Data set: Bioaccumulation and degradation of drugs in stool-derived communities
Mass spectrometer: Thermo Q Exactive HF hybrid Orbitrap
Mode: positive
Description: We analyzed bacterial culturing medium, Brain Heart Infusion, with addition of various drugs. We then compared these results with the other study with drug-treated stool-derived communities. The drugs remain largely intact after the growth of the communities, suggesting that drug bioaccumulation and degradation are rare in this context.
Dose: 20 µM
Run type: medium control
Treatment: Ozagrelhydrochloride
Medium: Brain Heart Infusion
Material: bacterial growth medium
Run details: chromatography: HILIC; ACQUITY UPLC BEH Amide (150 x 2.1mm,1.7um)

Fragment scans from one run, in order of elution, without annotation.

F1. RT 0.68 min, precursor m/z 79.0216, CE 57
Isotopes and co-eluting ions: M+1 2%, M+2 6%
Main peaks, >25%: 63.998,79.022
Other peaks, <25%: 61.011,62.019,62.990

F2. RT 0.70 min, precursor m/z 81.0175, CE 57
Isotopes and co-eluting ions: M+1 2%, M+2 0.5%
Main peaks, >25%: 65.994,81.018
Other peaks, <25%: 63.007,64.015,64.986

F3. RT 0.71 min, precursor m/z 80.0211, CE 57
Main peaks, >25%: 62.015,63.998,64.998,65.002,80.021
Other peaks, <25%: 62.011,62.990,63.018,63.022

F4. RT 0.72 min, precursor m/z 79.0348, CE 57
Main peaks, >25%: 63.998
Other peaks, <25%: 61.011,62.019,62.991

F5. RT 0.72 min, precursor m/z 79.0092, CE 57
Main peaks, >25%: 63.998
Other peaks, <25%: 61.011,62.019,62.990

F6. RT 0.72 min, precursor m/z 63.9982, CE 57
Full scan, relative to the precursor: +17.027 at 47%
Main peaks, >25%: 63.998
Other peaks, <25%: 59.967

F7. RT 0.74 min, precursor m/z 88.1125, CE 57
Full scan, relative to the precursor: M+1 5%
Main peaks, >25%: 88.113
Other peaks, <25%: 60.081,70.065,71.050

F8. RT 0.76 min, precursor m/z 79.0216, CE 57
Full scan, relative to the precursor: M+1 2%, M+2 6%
Main peaks, >25%: 63.998,79.022
Other peaks, <25%: 61.011,62.019,62.990

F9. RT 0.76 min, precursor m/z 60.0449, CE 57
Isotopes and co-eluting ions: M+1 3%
Main peaks, >25%: 60.045
Other peaks, <25%: 60.081

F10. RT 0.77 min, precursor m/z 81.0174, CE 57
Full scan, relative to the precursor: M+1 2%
Main peaks, >25%: 65.994,81.017
Other peaks, <25%: 63.007,64.015,64.986

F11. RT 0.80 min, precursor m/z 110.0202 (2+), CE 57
Main peaks, >25%: 58.071,87.004,100.081
Other peaks, <25%: 51.024,69.045,72.938,82.066,82.071,86.065,90.948,96.010,102.074,113.964,131.975

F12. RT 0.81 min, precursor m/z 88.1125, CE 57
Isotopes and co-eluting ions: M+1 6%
Main peaks, >25%: 88.112
Other peaks, <25%: 60.081,70.066,71.050

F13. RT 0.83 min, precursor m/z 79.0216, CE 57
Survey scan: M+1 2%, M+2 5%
Main peaks, >25%: 63.998,79.022
Other peaks, <25%: 61.011,62.019,62.990

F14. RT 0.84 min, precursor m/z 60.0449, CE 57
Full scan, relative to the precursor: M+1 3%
Main peaks, >25%: 60.045
Other peaks, <25%: 60.081

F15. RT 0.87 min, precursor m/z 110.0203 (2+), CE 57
Main peaks, >25%: 58.071,87.004,100.081,113.964,131.974
Other peaks, <25%: 67.042,72.127,72.938,82.065,82.071,84.664,92.050,96.010,167.538

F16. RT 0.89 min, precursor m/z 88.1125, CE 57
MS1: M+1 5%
Main peaks, >25%: 88.113
Other peaks, <25%: 56.899,60.081,61.064,70.066

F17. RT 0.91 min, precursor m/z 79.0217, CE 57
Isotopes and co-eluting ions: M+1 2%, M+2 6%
Main peaks, >25%: 63.998,79.022
Other peaks, <25%: 61.011,62.019,62.991

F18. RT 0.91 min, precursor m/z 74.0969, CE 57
Main peaks, >25%: 74.097
Other peaks, <25%: 56.050,57.070

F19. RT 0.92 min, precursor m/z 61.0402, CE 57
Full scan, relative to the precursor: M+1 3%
Main peaks, >25%: 61.040
Other peaks, <25%: 61.011

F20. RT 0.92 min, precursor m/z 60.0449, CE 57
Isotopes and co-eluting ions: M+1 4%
Main peaks, >25%: 60.045
Other peaks, <25%: 60.081

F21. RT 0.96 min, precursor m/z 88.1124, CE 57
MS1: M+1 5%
Main peaks, >25%: 88.112
Other peaks, <25%: 70.066

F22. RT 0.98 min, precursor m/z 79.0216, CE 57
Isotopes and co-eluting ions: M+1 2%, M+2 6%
Main peaks, >25%: 63.998,79.022
Other peaks, <25%: 61.011,62.019,62.990

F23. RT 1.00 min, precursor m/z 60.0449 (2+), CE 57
Main peaks, >25%: 60.045
Other peaks, <25%: 75.305,120.103

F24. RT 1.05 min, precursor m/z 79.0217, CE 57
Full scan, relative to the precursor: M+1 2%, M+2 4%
Main peaks, >25%: 63.998,79.022
Other peaks, <25%: 61.011,62.019,62.990

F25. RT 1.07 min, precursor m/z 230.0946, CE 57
Main peaks, >25%: 115.054,116.058,161.060,162.063
Other peaks, <25%: 55.018,68.998,79.055,91.055,92.058,106.073,134.068

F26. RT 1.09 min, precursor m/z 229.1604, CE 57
Main peaks, >25%: 115.054,161.060
Other peaks, <25%: 55.018,68.998,79.055,89.039,91.055,105.070,133.065

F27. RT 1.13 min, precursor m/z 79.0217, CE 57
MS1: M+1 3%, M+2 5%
Main peaks, >25%: 63.998,79.022
Other peaks, <25%: 61.011,62.019,62.990

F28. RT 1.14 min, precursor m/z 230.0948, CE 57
Main peaks, >25%: 115.054,116.058,161.060,162.063
Other peaks, <25%: 55.018,68.998,79.055,89.039,91.055,92.058,105.071,106.073,134.068

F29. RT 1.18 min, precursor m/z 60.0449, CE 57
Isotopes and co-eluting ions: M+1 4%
Main peaks, >25%: 60.045
Other peaks, <25%: 60.081

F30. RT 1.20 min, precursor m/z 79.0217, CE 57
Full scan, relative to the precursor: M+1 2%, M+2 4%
Main peaks, >25%: 63.998,79.022
Other peaks, <25%: 61.011,62.019,62.991

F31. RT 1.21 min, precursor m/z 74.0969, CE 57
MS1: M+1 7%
Main peaks, >25%: 74.097
Other peaks, <25%: 52.054,56.050,57.070

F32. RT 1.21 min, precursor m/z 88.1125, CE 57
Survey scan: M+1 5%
Main peaks, >25%: 88.113
Other peaks, <25%: 60.081,70.066,72.045

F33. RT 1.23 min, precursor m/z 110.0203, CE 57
Main peaks, >25%: 72.938,87.004
Other peaks, <25%: 80.961

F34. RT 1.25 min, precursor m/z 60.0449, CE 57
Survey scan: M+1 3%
Main peaks, >25%: 60.045
Other peaks, <25%: 60.081

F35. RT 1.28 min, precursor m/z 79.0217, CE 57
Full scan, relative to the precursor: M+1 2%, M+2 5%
Main peaks, >25%: 63.998,79.022
Other peaks, <25%: 61.011,62.019,62.990

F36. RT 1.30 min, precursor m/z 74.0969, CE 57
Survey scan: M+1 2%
Main peaks, >25%: 74.097
Other peaks, <25%: 56.050,57.070

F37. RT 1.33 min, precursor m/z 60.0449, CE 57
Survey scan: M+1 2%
Main peaks, >25%: 60.045
Other peaks, <25%: 60.081

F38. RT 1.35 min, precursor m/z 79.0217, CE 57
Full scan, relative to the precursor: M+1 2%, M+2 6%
Main peaks, >25%: 63.998,79.022
Other peaks, <25%: 61.011,62.019,62.990

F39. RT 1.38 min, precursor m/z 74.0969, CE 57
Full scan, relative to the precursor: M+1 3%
Main peaks, >25%: 74.097
Other peaks, <25%: 56.050,57.034,57.068,57.070

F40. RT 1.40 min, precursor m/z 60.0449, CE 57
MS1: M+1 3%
Main peaks, >25%: 60.045
Other peaks, <25%: 60.081

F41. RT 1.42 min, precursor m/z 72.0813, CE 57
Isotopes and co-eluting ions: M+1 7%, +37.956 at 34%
Main peaks, >25%: 55.055,57.058,72.081
Other peaks, <25%: 53.039,56.050

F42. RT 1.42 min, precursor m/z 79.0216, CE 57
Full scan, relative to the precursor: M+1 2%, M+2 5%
Main peaks, >25%: 63.998,79.022
Other peaks, <25%: 61.011,62.019,62.990

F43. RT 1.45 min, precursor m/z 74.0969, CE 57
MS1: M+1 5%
Main peaks, >25%: 74.097
Other peaks, <25%: 56.050,57.070,58.066,59.074

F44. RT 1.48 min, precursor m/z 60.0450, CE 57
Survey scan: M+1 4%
Main peaks, >25%: 60.045
Other peaks, <25%: 60.081

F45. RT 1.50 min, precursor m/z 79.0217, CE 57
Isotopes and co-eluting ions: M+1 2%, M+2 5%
Main peaks, >25%: 63.998,79.022
Other peaks, <25%: 61.011,62.019,62.990

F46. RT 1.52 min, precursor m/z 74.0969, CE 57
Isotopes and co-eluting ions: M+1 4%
Main peaks, >25%: 74.097
Other peaks, <25%: 56.050,57.034,57.070,58.066,59.074,69.955

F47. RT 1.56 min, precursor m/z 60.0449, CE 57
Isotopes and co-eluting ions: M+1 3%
Main peaks, >25%: 60.045
Other peaks, <25%: 57.907

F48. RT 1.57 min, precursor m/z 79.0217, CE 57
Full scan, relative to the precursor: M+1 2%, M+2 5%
Main peaks, >25%: 63.998,79.022
Other peaks, <25%: 61.011,62.019,62.990

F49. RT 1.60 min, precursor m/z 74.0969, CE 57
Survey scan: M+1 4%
Main peaks, >25%: 74.097
Other peaks, <25%: 56.050,57.034,57.070,58.066,59.074

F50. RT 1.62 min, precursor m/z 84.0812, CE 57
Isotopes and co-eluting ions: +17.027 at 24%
Main peaks, >25%: 56.050,84.081
Other peaks, <25%: 65.105,79.444

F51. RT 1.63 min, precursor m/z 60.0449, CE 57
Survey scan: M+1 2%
Main peaks, >25%: 60.045
Other peaks, <25%: 60.081

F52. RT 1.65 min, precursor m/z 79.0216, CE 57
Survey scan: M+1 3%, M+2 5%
Main peaks, >25%: 63.998,79.022
Other peaks, <25%: 61.011,62.019,62.990

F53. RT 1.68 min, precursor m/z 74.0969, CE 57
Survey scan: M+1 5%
Main peaks, >25%: 74.097
Other peaks, <25%: 56.050,57.070

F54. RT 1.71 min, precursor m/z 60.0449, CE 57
Main peaks, >25%: 60.045,60.081

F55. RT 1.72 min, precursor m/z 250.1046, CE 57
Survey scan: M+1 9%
Main peaks, >25%: 114.066
Other peaks, <25%: 86.072,207.992

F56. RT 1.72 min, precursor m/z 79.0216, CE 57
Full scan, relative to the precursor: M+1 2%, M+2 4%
Main peaks, >25%: 63.998,79.022
Other peaks, <25%: 61.011,62.019,62.990

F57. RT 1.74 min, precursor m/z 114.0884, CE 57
Main peaks, >25%: 86.072
Other peaks, <25%: 72.045,104.082

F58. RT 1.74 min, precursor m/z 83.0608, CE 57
Main peaks, >25%: 83.061
Other peaks, <25%: 56.050

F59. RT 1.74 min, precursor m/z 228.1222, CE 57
Main peaks, >25%: 114.066,115.070
Other peaks, <25%: 86.072

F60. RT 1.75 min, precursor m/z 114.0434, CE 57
Main peaks, >25%: 86.072
Other peaks, <25%: 72.045,84.000,104.082
